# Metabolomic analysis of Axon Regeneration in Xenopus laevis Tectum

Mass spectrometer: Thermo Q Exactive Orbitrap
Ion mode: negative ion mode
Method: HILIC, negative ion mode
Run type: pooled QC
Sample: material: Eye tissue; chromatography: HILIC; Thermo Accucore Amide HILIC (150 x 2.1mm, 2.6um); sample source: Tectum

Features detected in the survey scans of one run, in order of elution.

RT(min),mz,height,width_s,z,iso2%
6.55,93.007,2.3e3,8,-,-
6.58,162.838,1.7e4,6,-,-
6.58,196.072,9.9e3,8,-,-
6.58,164.835,5.7e3,6,-,-
6.58,190.928,5.6e3,8,-,-
6.58,238.932,4.8e3,6,-,-
6.58,92.006,4.8e3,6,-,-
6.58,82.953,3.6e3,6,-,-
6.58,104.953,3.5e3,5,-,-
6.58,89.023,2.8e3,9,-,-
6.58,134.865,2.7e3,8,-,-
6.58,172.867,2.4e3,6,-,-
6.58,264.060,1.9e3,6,-,-
6.58,306.919,1.8e3,6,-,-
6.58,228.903,1.4e3,8,-,-
6.58,87.723,5.6e2,21,-,-
6.60,127.000,2.9e3,6,-,-
6.60,129.975,2.8e3,8,-,-
6.60,157.011,2.0e3,8,-,-
6.60,330.964,1.5e3,12,-,-
6.60,789.495,5.8e2,9,-,-
6.68,87.724,5.5e2,54,-,-
6.71,132.867,1.5e4,6,-,-
6.71,128.959,1.1e4,11,-,-
6.71,316.948,9.7e3,11,-,-
6.71,196.072,9.4e3,6,-,-
6.71,190.928,7.4e3,12,-,-
6.71,238.932,6.4e3,18,-,-
6.71,210.061,5.4e3,6,-,-
6.71,215.033,4.2e3,8,-,-
6.71,172.941,3.9e3,6,-,-
6.71,384.936,3.9e3,6,-,-
6.71,104.953,3.7e3,6,-,-
6.71,332.922,2.8e3,12,-,-
6.71,157.011,2.5e3,18,-,-
6.71,160.915,2.3e3,8,-,-
6.71,137.008,2.3e3,14,-,-
6.71,296.891,2.2e3,17,-,-
6.71,225.061,2.2e3,8,-,-
6.71,230.900,1.7e3,17,-,-
6.71,218.963,1.6e3,8,-,-
6.71,326.904,1.6e3,6,-,-
6.71,254.906,1.6e3,9,-,-
6.71,158.846,1.4e3,14,-,-
6.71,217.030,1.4e3,12,-,-
6.71,130.957,9.2e2,24,-,-
6.71,384.863,8.7e2,20,-,-
6.71,231.932,6.3e2,14,-,-
6.71,789.522,6.3e2,8,-,-
6.71,182.977,4.3e2,12,-,-
6.73,87.730,4.6e2,14,-,-
6.76,789.546,7.6e2,8,-,-
6.76,466.939,5.2e2,12,-,-
6.78,102.956,1.1e4,8,-,-
6.78,92.006,4.9e3,6,-,-
6.78,264.935,3.4e3,18,-,-
6.78,196.947,3.2e3,18,-,-
6.78,92.927,2.5e3,6,-,-
6.78,158.990,2.4e3,21,-,-
6.78,209.068,1.8e3,38,-,-
6.78,91.002,1.2e3,8,-,-
6.78,192.928,8.0e2,12,-,-
6.78,120.927,6.8e2,11,-,-
6.78,228.994,6.1e2,23,-,-
6.83,188.971,3.8e2,14,-,-
6.88,132.867,1.4e4,9,-,-
6.88,127.000,3.7e3,18,-,-
6.88,174.955,3.0e3,21,-,-
6.88,228.903,2.6e3,17,-,-
6.88,158.846,2.0e3,8,-,-
6.88,256.050,1.7e3,18,-,-
6.88,136.861,1.5e3,11,-,-
6.88,286.081,1.5e3,24,-,-
6.88,118.930,1.3e3,17,-,-
6.88,135.970,1.3e3,8,-,-
6.88,146.938,1.3e3,9,-,-
6.88,167.931,1.1e3,14,-,-
6.88,214.135,9.7e2,11,-,-
6.88,210.931,9.0e2,18,-,-
6.88,121.943,8.3e2,14,-,-
6.88,257.919,7.9e2,14,-,-
6.88,128.877,7.9e2,23,-,-
6.88,140.912,7.5e2,20,-,-
6.88,182.022,7.0e2,8,-,-
6.88,244.096,6.7e2,21,-,-
6.88,174.864,6.6e2,14,-,-
6.88,325.907,5.4e2,14,-,-
6.88,635.788,3.6e2,11,-,-
6.88,94.037,3.2e2,23,-,-
6.91,208.064,1.4e4,18,-,-
6.91,164.835,9.5e3,6,-,-
6.91,170.944,8.3e3,18,-,-
6.91,128.959,7.0e3,8,-,-
6.91,170.870,5.8e3,20,-,-
6.91,136.862,4.4e3,9,-,-
6.91,218.093,4.0e3,18,-,-
6.91,129.975,3.9e3,12,-,-
6.91,172.867,3.5e3,14,-,-
6.91,180.899,3.5e3,12,-,-
6.91,235.084,3.5e3,8,-,-
